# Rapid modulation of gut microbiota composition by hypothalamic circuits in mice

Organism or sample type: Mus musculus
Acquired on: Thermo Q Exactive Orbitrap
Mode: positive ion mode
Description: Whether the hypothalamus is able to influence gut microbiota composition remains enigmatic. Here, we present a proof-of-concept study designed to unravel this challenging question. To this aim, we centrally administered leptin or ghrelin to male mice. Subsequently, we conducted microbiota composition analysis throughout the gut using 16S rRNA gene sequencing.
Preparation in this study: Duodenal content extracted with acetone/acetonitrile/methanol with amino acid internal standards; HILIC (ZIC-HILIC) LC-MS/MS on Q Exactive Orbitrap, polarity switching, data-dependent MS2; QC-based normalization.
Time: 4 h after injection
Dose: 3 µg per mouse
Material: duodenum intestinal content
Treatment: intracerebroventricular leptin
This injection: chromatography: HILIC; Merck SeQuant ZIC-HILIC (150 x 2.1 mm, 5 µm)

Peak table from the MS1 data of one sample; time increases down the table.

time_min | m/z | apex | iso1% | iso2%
7.52 | 117.0738 | 6.5e4 | - | -
7.52 | 96.0443 | 6.3e4 | - | -
7.52 | 521.5122 | 6.2e4 | - | -
7.52 | 157.0971 | 6.1e4 | - | -
7.58 | 415.2910 | 1.9e6 | 22 | -
7.58 | 144.1018 | 1.4e6 | - | -
7.58 | 279.0795 | 1.2e6 | - | -
7.58 | 88.0869 | 1.1e6 | - | -
7.58 | 118.1226 | 7.2e5 | - | -
7.58 | 532.2933 | 3.6e5 | - | -
7.58 | 514.3597 | 3.3e5 | - | -
7.58 | 315.1658 | 2.3e5 | - | -
7.58 | 141.1022 | 1.4e5 | - | -
7.58 | 153.1022 | 1.4e5 | - | -
7.58 | 127.0866 | 1.3e5 | - | -
7.58 | 344.2174 | 1.3e5 | - | -
7.58 | 232.1675 | 1.1e5 | - | -
7.58 | 300.1917 | 9.9e4 | - | -
7.58 | 81.0254 | 5.6e4 | - | -
7.63 | 526.2926 | 1.8e6 | 29 | -
7.63 | 464.3134 | 9.8e5 | - | -
7.63 | 413.2753 | 6.1e5 | - | -
7.63 | 230.1518 | 2.0e5 | - | -
7.63 | 517.3308 | 9.4e4 | - | -
7.68 | 161.1300 | 1.4e6 | - | -
7.68 | 318.1808 | 1.0e6 | - | -
7.68 | 214.1438 | 3.1e5 | - | -
7.68 | 288.1912 | 2.8e5 | - | -
7.68 | 142.0263 | 2.4e5 | - | -
7.68 | 304.2113 | 2.1e5 | - | -
7.68 | 265.1381 | 1.6e5 | - | -
7.68 | 128.0705 | 8.6e4 | - | -
7.68 | 124.1001 | 7.8e4 | - | -
7.68 | 168.1230 | 7.4e4 | - | -
7.68 | 222.1346 | 5.1e4 | - | -
7.74 | 146.1175 | 1.9e6 | - | -
7.74 | 90.0549 | 1.4e6 | - | -
7.74 | 83.0629 | 1.4e6 | - | -
7.74 | 146.9803 | 1.2e6 | 6 | -
7.74 | 116.0706 | 9.4e5 | - | -
